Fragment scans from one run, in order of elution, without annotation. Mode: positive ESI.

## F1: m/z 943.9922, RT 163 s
173.990 8
195.972 6
298.758 6
354.083 6
366.802 6
380.676 6
429.914 7
482.064 9
605.425 6
606.435 7
672.812 10
688.102 6
729.242 10
731.850 6
769.165 6
773.908 7
781.940 6
817.146 6
856.455 7
881.999 7
941.130 6
943.991 100

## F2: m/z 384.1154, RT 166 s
105.104 13
128.066 16
137.043 7
162.081 13
182.931 15
192.045 11
239.897 10
252.075 100
262.919 15
279.967 11
292.029 9
293.010 11
293.188 10
310.005 13
331.227 8
332.214 9
336.157 9
348.926 13
360.239 11
367.093 9
376.350 10
384.114 78

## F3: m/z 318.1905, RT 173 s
81.033 6
84.080 6
112.048 6
115.074 6
116.075 10
120.083 21
144.109 7
149.054 5
157.082 20
178.224 5
180.098 11
203.106 9
205.107 7
227.107 5
229.134 6
242.143 7
244.946 6
256.060 5
259.047 6
265.047 6
308.167 6
318.189 100

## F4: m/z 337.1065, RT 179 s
131.004 10
136.067 9
138.070 12
169.133 10
173.099 12
174.998 10
182.075 12
186.085 10
216.074 13
219.108 9
239.117 9
242.087 10
245.030 10
247.048 9
256.107 9
264.001 12
271.001 10
287.984 10
292.008 12
325.943 17
330.837 10
337.105 100

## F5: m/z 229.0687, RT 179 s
84.082 6
105.056 4
126.130 11
131.000 9
131.072 10
139.020 13
149.058 5
156.945 5
163.939 10
185.120 8
186.952 5
187.984 4
193.130 9
210.070 7
210.103 10
229.072 100

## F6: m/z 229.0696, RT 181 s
77.066 7
86.080 11
116.074 27
119.976 10
120.080 9
131.074 10
149.882 5
157.003 9
157.071 7
165.060 5
169.089 7
182.082 7
186.946 11
197.159 10
205.048 7
206.955 6
210.992 6
226.151 8
229.069 100

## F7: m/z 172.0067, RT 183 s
111.984 6
115.883 6
122.021 14
125.985 13
131.972 12
141.032 22
144.048 13
145.040 13
150.014 15
153.053 10
153.132 13
153.998 24
156.084 7
159.981 13
161.013 13
162.014 12
172.007 100

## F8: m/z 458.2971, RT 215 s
84.037 7
86.098 34
120.081 12
129.102 7
159.093 8
170.987 6
178.007 6
185.166 10
197.105 7
199.187 26
227.176 53
232.128 36
233.133 8
233.162 8
326.244 15
327.250 8
410.218 15
455.255 7
456.237 9
456.281 8
456.730 7
458.295 100

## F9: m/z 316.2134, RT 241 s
80.950 7
86.092 5
93.067 5
99.081 24
116.074 6
132.008 5
149.061 28
150.066 9
154.074 6
176.043 6
177.004 7
184.009 7
185.097 5
206.967 5
218.041 4
228.996 5
251.131 6
251.970 10
257.143 10
261.062 5
269.194 4
316.211 100

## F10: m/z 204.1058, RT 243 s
84.960 7
86.990 5
93.071 8
100.110 9
100.990 9
121.041 5
139.979 4
144.104 7
157.146 7
158.106 7
162.124 5
179.960 8
182.972 9
185.112 6
187.082 29
189.049 6
189.075 14
191.031 11
201.135 12
204.104 100

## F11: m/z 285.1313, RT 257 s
86.097 3
116.072 3
131.000 4
165.144 4
179.076 5
179.983 5
181.161 2
182.096 3
182.145 3
185.050 5
193.003 3
200.040 3
225.046 2
240.066 3
258.996 3
260.973 4
267.009 4
268.254 2
280.997 3
282.964 3
283.135 2
285.131 100

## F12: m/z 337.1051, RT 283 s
129.065 8
149.060 9
149.075 10
158.960 8
168.976 14
180.984 7
181.040 7
193.001 9
193.126 9
208.954 7
215.778 8
219.056 9
233.152 8
255.033 7
262.908 12
263.097 11
276.981 10
280.128 8
284.865 9
298.216 11
335.109 7
337.104 100

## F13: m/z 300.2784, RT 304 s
123.114 10
125.131 14
133.039 12
140.150 18
148.936 8
151.112 9
184.933 12
220.745 19
235.167 11
242.056 13
244.210 13
250.083 10
262.184 8
263.736 15
264.105 8
275.258 15
284.253 13
300.280 100

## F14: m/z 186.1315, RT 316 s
83.084 23
93.033 6
111.081 9
114.971 11
116.991 10
127.053 7
127.093 9
128.097 11
143.961 12
149.989 12
163.117 100
163.960 9
164.985 7
167.020 7
181.129 34
181.953 10
182.133 9
183.017 11
186.133 39

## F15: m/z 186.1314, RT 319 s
77.006 11
102.971 18
111.078 16
116.970 9
116.998 12
119.004 10
125.941 6
125.974 14
131.006 10
146.989 11
149.012 9
157.996 8
159.966 10
163.116 100
163.969 12
164.061 5
164.972 7
178.042 7
179.978 9
181.124 26
186.131 12

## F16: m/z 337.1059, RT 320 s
95.084 10
129.074 8
151.110 8
153.002 7
153.997 8
186.060 6
193.163 7
203.089 9
223.956 11
237.986 10
241.014 9
241.119 8
257.051 9
261.956 6
292.207 8
301.255 7
313.066 10
323.983 18
325.133 8
330.142 9
335.209 15
337.103 100

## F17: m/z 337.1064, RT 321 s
100.990 13
135.057 11
167.029 10
171.127 8
201.005 7
216.931 10
228.137 8
231.956 8
259.077 8
263.173 11
264.932 13
268.984 12
277.070 10
281.025 12
285.062 8
298.043 10
304.063 8
305.016 10
313.140 7
319.235 7
319.285 10
337.104 100

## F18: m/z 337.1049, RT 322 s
115.039 8
134.064 8
166.018 8
170.119 8
177.004 10
195.124 8
205.032 12
211.149 11
227.182 12
241.951 9
244.892 8
245.000 8
281.979 11
284.029 8
284.119 11
293.099 8
301.182 13
316.983 11
335.125 9
335.171 8
335.214 10
337.106 100

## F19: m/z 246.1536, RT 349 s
81.886 6
88.025 5
101.043 9
101.071 7
116.986 10
128.982 5
142.160 12
170.919 6
173.988 9
187.125 14
200.104 9
200.152 5
201.151 6
204.095 6
204.959 3
211.843 4
211.882 3
229.134 12
240.091 6
246.151 100

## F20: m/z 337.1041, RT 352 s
85.029 6
93.066 7
96.984 8
116.069 8
123.041 6
192.044 7
220.967 8
230.070 7
245.052 6
257.043 7
275.215 7
279.153 8
291.957 7
297.040 6
301.204 6
302.987 6
317.188 7
319.221 11
331.219 12
335.127 7
335.225 11
337.107 100

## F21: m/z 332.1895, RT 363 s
88.020 9
97.010 11
121.091 11
132.011 9
137.097 18
151.063 13
153.091 11
181.103 10
206.118 9
209.132 10
228.200 11
229.075 12
241.931 9
246.890 14
248.002 10
278.937 12
292.009 10
296.085 14
298.100 9
311.194 14
315.188 10
332.192 100

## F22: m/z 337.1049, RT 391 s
151.100 22
171.125 11
176.987 15
183.021 11
187.090 8
196.980 15
201.129 10
203.001 11
204.928 7
214.959 11
240.998 11
247.075 7
269.006 13
273.099 8
295.863 12
300.902 11
335.257 19
337.103 100

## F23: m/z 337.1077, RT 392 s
83.080 18
144.037 7
157.016 7
169.129 10
175.008 9
176.072 14
181.102 6
191.033 8
210.118 13
217.128 8
217.997 9
223.018 8
224.128 12
227.179 8
249.010 12
261.864 8
263.012 14
270.136 10
275.246 7
281.231 9
334.836 7
337.105 100

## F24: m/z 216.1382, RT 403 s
81.071 6
120.048 7
131.005 9
132.046 7
135.930 6
142.071 7
145.063 7
146.099 6
146.999 7
152.894 7
152.978 8
156.138 8
158.100 10
159.101 9
171.104 7
185.992 7
191.135 6
193.002 12
193.029 12
206.034 7
211.008 11
216.141 100

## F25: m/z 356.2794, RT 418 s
81.069 3
83.089 4
85.030 16
86.033 4
97.102 7
98.069 4
99.049 4
124.017 8
151.074 4
189.032 6
222.953 5
229.203 5
245.013 4
250.961 4
257.000 4
265.917 4
284.040 4
297.203 4
307.918 6
323.191 4
345.088 5
356.276 100

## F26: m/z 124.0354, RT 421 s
80.050 37
81.055 100
84.958 53

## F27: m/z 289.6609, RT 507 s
81.078 20
125.135 30
135.002 20
166.069 23
167.027 19
174.953 19
184.049 23
184.071 54
212.084 21
214.945 20
220.045 20
240.063 24
240.096 100
256.021 44
257.138 21
257.983 21
259.022 25
271.086 20
276.146 25
277.098 30
281.165 23
288.149 29

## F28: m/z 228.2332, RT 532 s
103.092 7
133.984 10
134.015 7
135.960 5
136.934 7
144.993 8
145.959 15
155.966 7
157.993 7
158.152 8
159.033 8
165.012 6
172.993 8
181.009 4
188.941 7
189.058 7
192.238 4
194.965 12
197.040 9
207.047 10
208.124 9
228.230 100

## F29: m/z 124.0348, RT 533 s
80.049 100
88.024 45
103.023 78
113.969 30
115.968 50

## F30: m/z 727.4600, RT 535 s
86.099 1
134.092 2
178.114 1
184.075 6
185.079 1
199.093 2
230.120 1
274.228 1
291.226 1
303.140 1
337.257 1
341.305 1
375.192 1
627.247 1
641.353 3
642.346 2
678.833 1
701.693 1
723.523 1
724.521 3
725.553 2
727.462 100

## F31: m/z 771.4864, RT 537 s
133.086 2
177.102 1
184.072 7
186.086 1
244.129 1
274.220 1
306.926 1
449.766 1
477.229 1
520.268 1
523.277 1
598.578 1
627.537 2
685.382 2
707.397 1
767.541 3
768.544 5
769.157 1
769.429 1
769.534 2
769.586 1
771.487 100

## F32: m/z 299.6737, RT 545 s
85.103 22
93.072 31
104.108 31
112.994 25
125.004 24
133.105 27
147.118 21
158.043 29
162.947 21
177.158 20
184.073 64
185.133 21
205.049 21
210.968 22
231.100 26
241.162 21
246.991 21
255.210 30
288.328 32
291.171 89
293.092 31
299.677 100

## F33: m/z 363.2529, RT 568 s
79.054 8
81.071 9
156.076 14
158.017 12
158.998 9
168.943 8
175.067 7
189.130 16
201.167 8
227.954 8
239.039 10
248.835 9
255.872 9
261.117 11
271.917 8
289.830 9
325.119 11
338.961 7
361.160 15
361.267 8
361.336 9
363.249 100

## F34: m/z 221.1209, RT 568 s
79.054 10
80.945 8
91.056 12
95.087 10
106.924 7
116.964 10
119.000 10
137.928 15
142.077 8
143.083 8
146.994 9
149.014 17
154.181 7
167.025 39
170.978 8
173.942 8
175.082 23
181.950 10
195.107 10
199.980 10
204.060 12
221.123 100

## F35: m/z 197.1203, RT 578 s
81.067 14
87.084 10
92.985 10
96.091 10
99.080 7
109.101 19
116.987 13
123.109 14
125.984 6
128.958 9
131.003 28
147.111 19
149.012 100
153.128 9
154.931 11
166.996 9
167.024 81
178.058 10
185.036 24
193.167 11
194.164 8
197.123 53

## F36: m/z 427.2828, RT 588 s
85.030 14
87.099 10
130.070 12
154.947 12
184.075 12
193.057 10
221.228 12
241.160 14
307.701 12
343.193 32
344.194 11
361.201 26
380.772 10
385.241 14
387.269 11
392.147 14
402.971 10
404.769 12
424.780 13
425.231 11
425.278 20
427.283 100

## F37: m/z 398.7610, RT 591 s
124.995 24
184.074 26
186.974 17
200.813 18
220.064 18
246.197 18
257.087 19
292.981 21
310.282 19
321.222 17
331.209 28
332.212 20
337.172 47
337.210 100
338.211 19
355.221 31
359.170 21
360.147 28
366.840 21
380.275 22
396.253 22
398.764 66

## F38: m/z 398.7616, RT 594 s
137.058 17
143.988 13
151.982 12
163.015 17
172.958 16
174.983 14
184.072 14
189.027 25
202.960 13
203.148 15
242.943 14
319.200 36
330.078 14
331.229 21
334.989 13
335.198 14
337.205 100
337.902 15
338.213 45
351.111 12
357.237 25
398.767 83

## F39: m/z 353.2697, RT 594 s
97.096 9
131.088 16
136.087 9
184.077 12
211.184 8
217.944 12
231.234 9
255.039 9
264.263 8
265.232 8
266.944 10
272.257 8
305.241 8
309.935 9
314.297 12
321.285 8
331.307 40
332.312 22
335.298 11
351.221 13
351.261 22
353.269 100

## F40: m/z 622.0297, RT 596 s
184.078 14
293.827 4
303.964 5
313.992 6
331.954 7
349.238 5
349.968 8
359.001 6
368.015 5
374.947 4
393.973 9
419.100 4
424.195 4
455.994 4
477.999 10
540.011 6
558.031 8
575.517 4
586.490 4
619.368 4
619.489 8
622.031 100

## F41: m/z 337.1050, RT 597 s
109.027 11
133.099 19
145.017 12
168.177 11
188.088 9
210.123 15
216.841 11
267.064 6
277.137 9
277.223 12
294.917 11
295.718 18
298.090 14
306.869 9
309.154 10
310.859 12
311.195 17
313.224 13
329.201 29
330.200 10
331.222 10
337.105 100

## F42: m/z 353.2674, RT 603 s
79.054 1
81.070 1
86.097 2
107.089 1
125.000 1
184.076 10
185.077 1
186.082 1
217.103 1
223.762 1
230.143 1
256.271 2
264.269 12
265.272 2
295.111 1
330.161 1
331.303 4
343.291 5
348.324 1
351.172 3
351.230 45
353.267 100

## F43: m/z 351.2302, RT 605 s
117.073 4
124.999 4
129.071 4
133.066 3
133.113 3
137.057 5
184.073 54
185.081 3
256.257 3
264.144 4
264.268 30
265.271 7
266.277 4
305.138 3
313.210 4
331.211 6
331.308 5
333.211 3
343.283 20
343.793 6
349.241 7
351.228 100

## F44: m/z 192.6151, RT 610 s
80.060 10
81.069 10
95.047 9
95.082 11
134.054 16
135.009 17
135.041 21
136.046 12
137.052 29
143.059 29
150.065 12
157.070 16
162.077 10
165.081 11
171.042 11
178.901 18
179.014 16
180.091 16
181.110 100
182.105 12
183.062 8
190.113 52

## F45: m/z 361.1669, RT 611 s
140.988 13
142.979 18
153.992 11
166.996 10
169.016 18
170.994 20
174.990 16
188.013 11
189.006 28
191.002 15
193.056 18
203.019 16
209.012 13
211.028 11
215.021 11
223.029 17
229.035 17
231.032 12
241.038 13
263.058 21
359.164 12
361.166 100

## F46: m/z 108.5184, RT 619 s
87.004 17
97.010 10
98.014 100
102.851 13

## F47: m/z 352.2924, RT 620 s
79.056 3
86.097 3
88.041 2
95.024 2
95.085 3
125.001 14
149.098 3
163.081 3
184.075 100
185.076 4
198.224 2
239.238 3
256.266 5
257.270 2
264.270 66
265.243 3
265.276 12
331.307 6
343.244 2
343.287 21
343.791 9
344.287 4

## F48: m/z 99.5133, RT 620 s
74.939 10
78.761 19
86.507 35
92.270 31
95.230 13
97.011 100
98.008 30
99.513 99

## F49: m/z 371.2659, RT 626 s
89.080 48
104.106 42
107.088 34
118.922 92
147.119 68
161.066 37
172.954 51
180.959 43
184.074 55
244.268 55
248.144 57
258.037 63
264.272 58
269.308 37
273.131 48
326.280 35
345.922 38
356.273 45
362.266 100
362.367 45
363.075 34
369.359 55

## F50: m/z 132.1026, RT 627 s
86.099 87
87.091 10
87.107 7
90.046 6
107.010 8
109.018 15
110.017 8
111.013 12
111.026 12
112.021 9
115.962 6
120.027 19
121.026 13
122.958 8
132.100 100

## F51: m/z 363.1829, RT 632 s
85.106 15
140.988 22
151.106 12
167.037 13
167.995 13
169.013 15
174.997 12
177.989 16
181.016 28
189.007 47
191.009 13
198.014 13
198.994 15
213.039 14
215.024 13
217.049 13
229.037 17
239.056 13
266.059 12
267.090 25
297.274 13
363.184 100

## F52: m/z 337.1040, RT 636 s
237.154 11
245.127 13
255.859 6
266.891 13
266.947 10
279.836 14
314.973 5
317.135 10
331.899 5
335.162 8
335.222 8
335.246 21
337.105 100

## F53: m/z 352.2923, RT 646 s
85.105 5
125.001 8
129.075 5
130.122 5
151.146 5
171.013 5
181.036 5
184.075 100
185.074 9
210.195 5
256.238 8
257.266 7
264.272 40
265.278 6
322.267 8
331.299 13
332.307 6
343.289 34
343.779 5
344.292 12
346.412 5
350.307 5

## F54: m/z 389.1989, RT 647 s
153.993 26
165.024 13
169.015 13
174.992 44
176.994 23
181.031 19
183.033 20
189.006 20
190.999 13
198.962 16
201.012 21
211.027 13
213.048 15
217.038 24
239.034 13
239.059 39
240.071 15
244.024 13
247.102 24
279.088 17
387.211 17
389.199 100

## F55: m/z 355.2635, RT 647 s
75.028 13
77.007 10
109.098 9
127.113 9
139.147 7
184.075 14
214.025 8
225.171 13
237.207 7
254.241 11
264.268 17
268.264 9
285.007 13
304.038 10
313.269 8
313.299 8
324.312 9
331.306 50
334.818 10
341.879 12
353.283 19
355.260 100

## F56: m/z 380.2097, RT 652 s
147.016 12
167.042 18
171.000 12
171.032 15
174.991 28
176.983 14
181.060 15
185.011 14
187.009 13
189.006 34
199.004 15
199.026 26
203.023 24
209.091 11
227.062 13
241.061 12
243.058 12
339.186 81
340.188 15
357.196 100
359.193 20
380.206 24

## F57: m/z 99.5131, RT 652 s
79.075 13
83.083 27
88.008 24
97.009 100

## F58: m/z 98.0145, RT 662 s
88.006 100

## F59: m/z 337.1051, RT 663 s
165.098 7
192.870 5
249.189 6
274.912 7
290.951 6
308.843 5
318.188 8
319.288 5
331.854 12
335.225 15
337.106 100

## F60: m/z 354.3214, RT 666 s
82.064 11
83.090 14
89.045 14
96.088 11
111.046 15
149.097 9
159.033 11
184.074 46
216.149 9
226.071 11
264.239 10
264.274 47
265.269 9
287.226 16
310.311 13
313.284 30
322.266 14
331.307 100
332.310 16
343.290 27
347.699 9
354.319 55

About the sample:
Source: Mus musculus
MS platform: maXis
Preparation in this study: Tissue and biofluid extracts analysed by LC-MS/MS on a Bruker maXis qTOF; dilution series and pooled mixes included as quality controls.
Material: placenta
Treatment: poly I:C, Streptococcus
Study: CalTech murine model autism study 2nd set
